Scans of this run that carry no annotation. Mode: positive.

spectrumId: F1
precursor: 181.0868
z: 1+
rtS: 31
masses: [55.9106, 66.9381, 105.0712, 107.0846, 111.0439, 121.0639, 121.1006, 125.0709, 135.0800, 153.0904, 163.0742, 163.1113, 178.9303, 181.0855]
heights: [0.07, 0.06, 0.07, 0.07, 0.07, 0.12, 0.07, 0.07, 0.21, 0.12, 0.10, 0.14, 0.06, 1.00]

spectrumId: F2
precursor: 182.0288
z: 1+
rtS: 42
masses: [130.9814, 144.9969, 159.0126]
heights: [0.04, 0.09, 1.00]

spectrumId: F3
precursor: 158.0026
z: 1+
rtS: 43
masses: [97.0071, 106.9914, 125.0020, 148.0178, 158.0023]
heights: [0.20, 0.16, 1.00, 0.05, 0.08]

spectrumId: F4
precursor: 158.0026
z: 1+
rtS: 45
masses: [97.0072, 106.9916, 125.0022, 148.0184, 158.0027]
heights: [0.19, 0.16, 1.00, 0.07, 0.07]

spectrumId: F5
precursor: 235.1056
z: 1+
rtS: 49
masses: [111.0531, 113.9634, 131.9732, 151.0384, 199.0178, 227.0126, 235.1058]
heights: [0.16, 0.02, 0.03, 0.46, 0.03, 0.09, 1.00]

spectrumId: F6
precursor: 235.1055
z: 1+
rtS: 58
masses: [111.0531, 131.9734, 151.0384, 207.0535, 217.0114, 235.1058]
heights: [0.15, 0.02, 0.42, 0.07, 0.03, 1.00]

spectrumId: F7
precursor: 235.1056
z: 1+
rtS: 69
masses: [111.0532, 151.0385, 217.0130, 217.1212, 235.1060]
heights: [0.17, 0.49, 0.02, 0.02, 1.00]

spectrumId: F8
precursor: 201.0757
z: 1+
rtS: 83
masses: [95.0492, 99.0439, 101.0230, 113.0597, 116.9301, 129.0335, 137.0594, 141.0182, 141.0542, 143.0339, 145.1011, 155.0700, 165.0542, 173.0958, 177.0701, 183.0654, 187.0237, 201.0733]
heights: [0.08, 0.04, 0.04, 0.07, 0.04, 0.05, 0.22, 0.08, 0.18, 0.07, 0.04, 0.44, 0.29, 0.08, 0.04, 0.18, 0.06, 1.00]

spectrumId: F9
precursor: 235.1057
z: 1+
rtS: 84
masses: [111.0532, 151.0387, 217.0125, 235.1061]
heights: [0.17, 0.45, 0.06, 1.00]

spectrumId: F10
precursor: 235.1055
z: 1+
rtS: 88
masses: [111.0532, 151.0386, 217.0126, 235.1060]
heights: [0.17, 0.44, 0.05, 1.00]

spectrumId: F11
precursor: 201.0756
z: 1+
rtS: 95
masses: [93.0695, 95.0485, 97.0645, 99.0437, 109.0639, 113.0590, 123.0433, 129.1019, 137.0594, 141.0542, 155.0698, 165.0542, 173.0587, 177.0320, 177.0689, 183.0649, 193.0637, 201.0726]
heights: [0.05, 0.07, 0.07, 0.06, 0.06, 0.05, 0.06, 0.05, 0.43, 0.22, 0.77, 0.39, 0.05, 0.04, 0.05, 0.21, 0.04, 1.00]

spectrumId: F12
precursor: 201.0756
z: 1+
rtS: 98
masses: [83.0488, 85.0282, 93.0692, 95.0488, 97.0646, 99.0434, 101.0226, 109.0643, 113.0591, 123.0435, 129.0328, 137.0593, 141.0544, 155.0698, 165.0541, 173.0588, 183.0659, 201.0726]
heights: [0.04, 0.03, 0.04, 0.03, 0.03, 0.08, 0.05, 0.05, 0.05, 0.04, 0.04, 0.34, 0.21, 0.62, 0.29, 0.05, 0.15, 1.00]

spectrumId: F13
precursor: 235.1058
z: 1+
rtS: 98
masses: [111.0532, 151.0387, 207.0302, 217.0125, 235.1063]
heights: [0.16, 0.48, 0.03, 0.07, 1.00]

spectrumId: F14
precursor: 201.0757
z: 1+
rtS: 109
masses: [83.0487, 95.0483, 97.0641, 99.0437, 101.0225, 109.0640, 113.0592, 125.0589, 129.1014, 137.0596, 141.0541, 155.0700, 165.0541, 173.0224, 173.0580, 173.0950, 183.0649, 201.0724]
heights: [0.04, 0.02, 0.02, 0.10, 0.02, 0.02, 0.03, 0.03, 0.02, 0.09, 0.11, 0.32, 0.07, 0.02, 0.04, 0.03, 0.08, 1.00]

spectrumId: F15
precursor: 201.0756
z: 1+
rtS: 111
masses: [83.0485, 95.0485, 97.0642, 99.0436, 113.0590, 125.0590, 127.0748, 129.0331, 129.1016, 137.0589, 141.0540, 143.0330, 155.0698, 165.0547, 173.0588, 173.0947, 183.0644, 201.0729]
heights: [0.03, 0.05, 0.07, 0.18, 0.07, 0.06, 0.04, 0.04, 0.04, 0.17, 0.14, 0.04, 0.50, 0.14, 0.06, 0.04, 0.15, 1.00]

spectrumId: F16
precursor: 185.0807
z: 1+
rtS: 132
masses: [93.0697, 95.0487, 97.0643, 111.0436, 111.0799, 115.0387, 121.0643, 125.0593, 127.0389, 139.0750, 141.0545, 143.0702, 149.0594, 157.1013, 167.0699, 185.0817]
heights: [0.05, 0.09, 0.16, 0.07, 0.08, 0.08, 0.12, 1.00, 0.08, 0.54, 0.10, 0.06, 0.12, 0.05, 0.50, 0.89]

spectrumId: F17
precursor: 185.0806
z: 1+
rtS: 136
masses: [71.0492, 93.0694, 95.0487, 97.0644, 111.0435, 111.0799, 115.0384, 121.0645, 125.0593, 127.0385, 139.0749, 141.0541, 143.0694, 149.0592, 157.0640, 167.0697, 171.0273, 185.0820]
heights: [0.05, 0.05, 0.11, 0.16, 0.14, 0.06, 0.07, 0.17, 1.00, 0.07, 0.56, 0.10, 0.06, 0.17, 0.06, 0.59, 0.05, 0.95]

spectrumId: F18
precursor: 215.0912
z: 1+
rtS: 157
masses: [81.0695, 109.0642, 113.0595, 115.0386, 123.0798, 137.0595, 139.0750, 151.0750, 155.0699, 157.0495, 165.0541, 169.0855, 179.0699, 183.0644, 187.0390, 187.0732, 197.0804, 215.0887]
heights: [0.10, 0.17, 0.09, 0.08, 0.08, 0.19, 0.09, 0.75, 0.81, 0.08, 0.13, 0.48, 0.49, 0.08, 0.11, 0.11, 0.32, 1.00]

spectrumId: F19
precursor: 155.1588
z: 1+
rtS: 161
masses: [91.0538, 92.0600, 109.0644, 121.0977, 155.1587]
heights: [0.17, 0.29, 0.03, 0.73, 1.00]

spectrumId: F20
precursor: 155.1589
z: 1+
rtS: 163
masses: [91.0538, 92.0601, 121.0977, 155.1587]
heights: [0.16, 0.29, 0.74, 1.00]

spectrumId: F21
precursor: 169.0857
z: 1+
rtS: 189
masses: [81.0694, 95.0851, 109.0643, 111.0436, 123.0800, 127.0749, 141.0906, 151.0750, 169.0874]
heights: [0.05, 0.12, 0.26, 0.06, 0.35, 0.13, 0.76, 0.25, 1.00]

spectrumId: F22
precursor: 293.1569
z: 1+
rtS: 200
masses: [105.0332, 171.1206, 172.1239, 275.1468, 293.1572]
heights: [0.04, 0.88, 0.05, 0.05, 1.00]

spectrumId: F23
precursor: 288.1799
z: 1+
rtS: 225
masses: [128.0779, 143.0692, 165.0896, 179.1070, 199.1299, 207.1001, 225.1099, 235.0945, 246.1147, 253.1058, 256.0946, 260.0903, 260.1286, 270.0419, 270.0754, 270.1100, 270.1464, 270.1826]
heights: [0.36, 0.51, 0.83, 0.33, 0.34, 0.67, 1.00, 0.49, 0.48, 0.66, 0.37, 0.70, 0.58, 0.45, 0.73, 0.80, 0.68, 0.49]

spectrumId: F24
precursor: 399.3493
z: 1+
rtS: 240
masses: [182.1898]
heights: [1.00]

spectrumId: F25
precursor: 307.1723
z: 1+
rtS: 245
masses: [185.1360, 186.1394, 307.1727]
heights: [1.00, 0.08, 0.76]

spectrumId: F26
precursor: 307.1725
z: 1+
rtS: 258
masses: [185.1359, 307.1753]
heights: [1.00, 0.88]

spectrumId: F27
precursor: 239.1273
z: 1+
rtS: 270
masses: [99.0436, 123.0801, 133.1008, 141.0541, 151.0752, 151.1111, 161.0956, 165.0905, 175.1112, 179.0699, 179.1063, 181.0857, 193.0857, 193.1218, 203.1063, 221.0803, 221.1167, 239.1254]
heights: [0.06, 0.06, 0.07, 0.07, 0.06, 0.07, 0.12, 0.08, 0.14, 0.12, 0.21, 0.07, 0.13, 0.31, 0.18, 0.09, 0.50, 1.00]

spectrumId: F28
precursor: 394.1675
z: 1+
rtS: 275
masses: [111.0413, 127.0362, 141.0521, 155.0676, 171.0624, 183.0988, 185.0781, 199.0938, 215.0885, 216.0961, 229.1040, 232.0910, 243.1197, 246.1068, 257.1360, 259.1142, 273.1300, 303.1411]
heights: [0.27, 0.37, 0.19, 0.72, 0.79, 0.23, 0.40, 0.62, 0.31, 0.21, 0.19, 0.28, 1.00, 0.18, 0.35, 0.20, 0.20, 0.20]

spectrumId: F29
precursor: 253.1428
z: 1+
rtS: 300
masses: [111.0436, 123.0800, 137.0594, 137.0959, 151.0750, 171.1163, 175.1114, 179.1065, 189.1270, 193.0856, 193.1218, 207.1010, 207.1375, 217.1219, 221.0787, 235.0984, 235.1323, 253.1409]
heights: [0.08, 0.12, 0.15, 0.08, 0.26, 0.07, 0.13, 0.07, 0.24, 0.12, 0.16, 0.12, 0.23, 0.40, 0.09, 0.12, 0.80, 1.00]

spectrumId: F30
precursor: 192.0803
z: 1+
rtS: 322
masses: [145.0646, 169.0644, 192.0779]
heights: [0.02, 0.38, 1.00]

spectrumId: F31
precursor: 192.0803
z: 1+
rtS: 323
masses: [164.1154, 169.0645, 192.0796]
heights: [0.02, 0.33, 1.00]

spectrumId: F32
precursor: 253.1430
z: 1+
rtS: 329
masses: [99.0436, 123.0805, 125.0957, 137.0959, 147.1167, 151.0751, 175.1111, 179.1061, 189.1270, 193.0858, 193.1217, 207.1011, 207.1375, 217.1221, 235.0963, 235.1321, 235.1650, 253.1407]
heights: [0.14, 0.07, 0.07, 0.10, 0.07, 0.09, 0.10, 0.07, 0.14, 0.11, 0.14, 0.12, 0.29, 0.22, 0.08, 0.49, 0.08, 1.00]

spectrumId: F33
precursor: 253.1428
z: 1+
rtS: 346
masses: [99.0434, 123.0797, 137.0952, 147.1164, 151.0750, 165.0904, 175.1114, 179.1063, 189.1266, 193.0852, 193.1217, 207.1010, 207.1371, 217.1216, 235.0958, 235.1317, 235.1660, 253.1396]
heights: [0.10, 0.10, 0.09, 0.08, 0.10, 0.08, 0.12, 0.09, 0.13, 0.14, 0.26, 0.11, 0.23, 0.23, 0.08, 0.61, 0.15, 1.00]

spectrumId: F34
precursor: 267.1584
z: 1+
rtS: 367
masses: [109.0642, 121.1008, 123.0799, 139.0748, 169.0856, 189.1269, 193.1219, 203.1420, 207.1005, 207.1369, 221.1166, 221.1525, 223.0749, 231.1373, 249.1114, 249.1476, 249.1831, 267.1561]
heights: [0.10, 0.11, 0.14, 0.10, 0.19, 0.14, 0.12, 0.19, 0.17, 0.18, 0.13, 0.27, 0.21, 0.39, 0.13, 0.78, 0.16, 1.00]

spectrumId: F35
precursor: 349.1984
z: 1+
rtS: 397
masses: [159.1162, 171.1166, 173.1319, 217.1219, 239.1783, 257.1895, 263.1257, 275.1259, 285.1843, 289.1419, 291.1574, 303.1581, 303.1954, 305.1693, 313.1798, 331.1534, 331.1888, 349.1989]
heights: [0.01, 0.01, 0.01, 0.02, 0.01, 0.23, 0.01, 0.01, 0.06, 0.02, 0.01, 0.01, 0.02, 0.01, 0.01, 0.01, 0.07, 1.00]

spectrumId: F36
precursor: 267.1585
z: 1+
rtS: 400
masses: [123.0803, 137.0961, 151.0750, 151.1114, 153.0541, 153.0908, 189.1271, 193.1220, 203.1430, 207.1013, 207.1375, 221.1158, 221.1529, 225.1267, 231.1379, 249.1479, 249.1837, 267.1551]
heights: [0.14, 0.16, 0.15, 0.20, 0.16, 0.15, 0.21, 0.14, 0.17, 0.14, 0.47, 0.17, 0.36, 0.14, 0.42, 0.93, 0.34, 1.00]

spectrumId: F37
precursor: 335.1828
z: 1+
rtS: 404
masses: [225.1631, 243.1737, 271.1686, 275.1622, 289.1790, 317.1725, 317.2097, 335.1815]
heights: [0.01, 0.09, 0.03, 0.02, 0.26, 0.03, 0.01, 1.00]

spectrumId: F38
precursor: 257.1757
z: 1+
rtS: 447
masses: [183.1165, 187.1117, 197.0961, 197.1312, 199.1110, 201.0901, 211.1123, 211.1476, 212.2076, 215.0694, 215.1061, 215.1417, 229.0858, 229.1213, 229.1574, 239.1063, 239.1420, 239.1781]
heights: [0.44, 0.51, 0.52, 0.57, 0.58, 0.46, 0.80, 0.68, 0.43, 0.43, 0.87, 0.67, 0.51, 1.00, 0.78, 0.81, 0.77, 0.66]

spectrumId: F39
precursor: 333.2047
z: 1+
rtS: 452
masses: [95.0851, 107.0851, 173.1322, 189.1633, 217.1224, 241.1943, 243.2101, 259.2057, 269.1893, 273.1467, 273.1826, 287.1631, 287.1993, 297.1853, 315.1574, 315.1934, 315.2302, 333.2025]
heights: [0.02, 0.03, 0.12, 0.02, 0.02, 0.04, 0.02, 0.03, 0.03, 0.03, 0.02, 0.02, 0.11, 0.02, 0.03, 0.08, 0.02, 1.00]

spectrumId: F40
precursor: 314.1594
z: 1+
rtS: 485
masses: [219.1363, 282.1871, 296.1670]
heights: [0.38, 1.00, 0.38]

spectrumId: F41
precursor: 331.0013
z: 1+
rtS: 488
masses: [98.9837, 116.9943, 174.9918, 176.9886]
heights: [1.00, 0.10, 0.09, 0.18]

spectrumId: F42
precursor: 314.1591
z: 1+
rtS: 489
masses: [56.0455, 75.0935, 90.9268, 165.0909, 167.1059, 173.1756, 212.1506, 231.7345, 244.9600, 254.1630, 254.8259, 278.7995, 286.2158, 296.1687]
heights: [0.24, 0.27, 0.24, 0.43, 0.29, 0.25, 0.89, 0.25, 0.28, 1.00, 0.28, 0.28, 0.25, 0.60]

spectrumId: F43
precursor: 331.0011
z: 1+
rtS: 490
masses: [93.0696, 95.0852, 98.9841, 147.1171, 151.0751, 163.0753, 203.1064, 231.1378, 243.1380, 267.1741, 271.1329, 271.1691, 285.1855, 313.1443, 313.1789, 313.2157]
heights: [0.26, 0.31, 0.65, 0.26, 0.28, 0.25, 0.67, 0.29, 0.34, 0.28, 0.37, 0.36, 0.57, 0.31, 1.00, 0.90]

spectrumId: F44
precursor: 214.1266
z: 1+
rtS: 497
masses: [71.0852, 102.0004, 214.1256]
heights: [0.07, 0.69, 1.00]

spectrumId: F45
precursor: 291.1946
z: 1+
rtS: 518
masses: [95.0851, 109.1009, 121.1012, 123.0802, 133.1008, 135.1163, 147.1162, 149.0956, 163.1114, 231.1376, 231.1733, 245.1890, 249.1846, 255.1742, 273.1486, 273.1843, 273.2210, 291.1924]
heights: [0.03, 0.03, 0.03, 0.03, 0.02, 0.03, 0.03, 0.03, 0.03, 0.03, 0.03, 0.05, 0.03, 0.04, 0.04, 0.14, 0.03, 1.00]

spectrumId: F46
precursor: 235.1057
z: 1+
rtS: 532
masses: [111.0533, 151.0388, 152.0420, 235.1057]
heights: [0.22, 0.57, 0.03, 1.00]

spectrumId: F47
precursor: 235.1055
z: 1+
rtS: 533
masses: [111.0533, 151.0387, 235.1057]
heights: [0.16, 0.43, 1.00]

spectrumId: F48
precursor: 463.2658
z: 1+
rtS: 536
masses: [95.0851, 107.0852, 109.0643, 109.1008, 123.0797, 123.1165, 133.1001, 137.0958, 141.0544, 149.0955, 191.1047, 207.1000, 251.1247, 263.1630, 277.1414, 349.1970, 403.2446, 463.2631]
heights: [0.05, 0.06, 0.04, 0.05, 0.04, 0.04, 0.04, 0.04, 0.07, 0.06, 0.04, 0.05, 0.05, 0.04, 0.04, 0.05, 0.05, 1.00]

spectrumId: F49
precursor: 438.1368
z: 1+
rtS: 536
masses: [277.1402, 335.1716, 392.1060, 397.1089, 410.1163, 415.1214, 433.1324, 438.1381]
heights: [0.04, 0.06, 0.07, 0.10, 0.32, 1.00, 0.94, 0.17]

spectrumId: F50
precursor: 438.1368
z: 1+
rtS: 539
masses: [233.0728, 234.0862, 274.1114, 275.1204, 327.0451, 354.0683, 392.1042, 397.1083, 410.1157, 415.1210, 433.1321, 438.1380]
heights: [0.08, 0.04, 0.05, 0.09, 0.05, 0.06, 0.11, 0.10, 0.79, 0.96, 1.00, 0.19]

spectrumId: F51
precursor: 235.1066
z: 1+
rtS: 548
masses: [111.0532, 151.0386, 175.1116, 175.1478, 189.1272, 189.1638, 217.1218, 217.1584, 217.1947, 235.1063]
heights: [0.16, 0.46, 0.02, 0.03, 0.02, 0.02, 0.03, 0.05, 0.02, 1.00]

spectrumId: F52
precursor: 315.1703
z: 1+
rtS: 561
masses: [114.9612, 153.1023, 154.1085, 170.0856, 186.1649, 187.1118, 269.1899, 315.1698]
heights: [0.03, 0.04, 0.33, 0.66, 0.03, 0.07, 0.03, 1.00]

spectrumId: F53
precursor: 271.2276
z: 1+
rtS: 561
masses: [95.0846, 109.1005, 159.1164, 161.1310, 201.0894, 201.1259, 211.1115, 211.1479, 215.1063, 225.1263, 225.1623, 229.1217, 229.1563, 243.1738, 248.0454, 253.1217, 253.1583, 253.1936]
heights: [0.47, 0.62, 0.55, 0.41, 0.39, 0.39, 0.47, 0.51, 0.48, 0.38, 0.62, 0.54, 0.46, 0.79, 0.49, 0.53, 1.00, 0.80]

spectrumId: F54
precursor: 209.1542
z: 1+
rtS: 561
masses: [95.0849, 107.0852, 109.0645, 121.1005, 123.0799, 135.0802, 135.1163, 149.0955, 149.1321, 151.1118, 153.0905, 163.1114, 163.1476, 167.1058, 181.1012, 191.1064, 191.1427, 209.1528]
heights: [0.01, 0.01, 0.01, 0.01, 0.01, 0.01, 0.01, 0.02, 0.02, 0.01, 0.01, 0.02, 0.01, 0.01, 0.01, 0.02, 0.02, 1.00]

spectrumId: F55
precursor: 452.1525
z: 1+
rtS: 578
masses: [105.0694, 205.0412, 219.0556, 227.1272, 289.1360, 299.0134, 358.0618, 368.0858, 382.0856, 389.2645, 396.0976, 406.1193, 424.1312, 429.1338, 447.1455]
heights: [0.08, 0.05, 0.06, 0.04, 0.07, 0.05, 0.06, 0.05, 0.07, 0.05, 0.05, 0.16, 1.00, 0.08, 0.13]

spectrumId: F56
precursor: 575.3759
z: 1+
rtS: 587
masses: [75.9337, 79.9786, 81.0698, 109.0645, 109.1009, 121.1010, 127.0743, 135.1163, 159.0809, 165.0900, 179.1065, 261.1466, 263.1621, 275.1618, 277.2133, 307.1873, 349.1965, 575.3798]
heights: [0.03, 0.03, 0.05, 0.05, 0.07, 0.07, 0.05, 0.04, 0.04, 0.05, 0.04, 0.03, 0.03, 0.05, 0.03, 0.05, 0.04, 1.00]

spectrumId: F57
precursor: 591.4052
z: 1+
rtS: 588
masses: [81.0696, 85.0647, 89.0592, 95.0853, 109.0644, 109.1004, 133.0853, 153.0899, 165.0901, 193.1188, 237.1092, 292.2344, 293.1352, 305.2064, 335.1801, 375.2452, 375.2870, 591.3976]
heights: [0.05, 0.06, 0.08, 0.06, 0.07, 0.06, 0.12, 0.06, 0.07, 0.06, 0.07, 0.12, 0.06, 0.06, 0.06, 0.05, 0.06, 1.00]

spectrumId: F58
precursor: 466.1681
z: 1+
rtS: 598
masses: [247.0886, 261.1065, 303.1514, 341.0611, 382.1007, 420.1358, 425.1393, 438.1473, 443.1527, 461.1639, 466.1715]
heights: [0.09, 0.10, 0.10, 0.07, 0.08, 0.11, 0.08, 0.98, 0.72, 1.00, 0.14]

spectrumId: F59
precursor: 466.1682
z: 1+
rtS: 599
masses: [181.0488, 247.0885, 261.1072, 303.1516, 341.0620, 382.0996, 403.2811, 420.1353, 425.1403, 438.1468, 443.1522, 461.1635]
heights: [0.06, 0.10, 0.09, 0.13, 0.07, 0.06, 0.04, 0.11, 0.08, 1.00, 0.58, 0.87]

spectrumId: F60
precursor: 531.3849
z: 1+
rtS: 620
masses: [411.3077, 531.3848]
heights: [0.01, 1.00]

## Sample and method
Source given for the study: environmental samples
Instrument: LTQ Orbitrap Elite
Material: sea spray aerosol on filter
Title: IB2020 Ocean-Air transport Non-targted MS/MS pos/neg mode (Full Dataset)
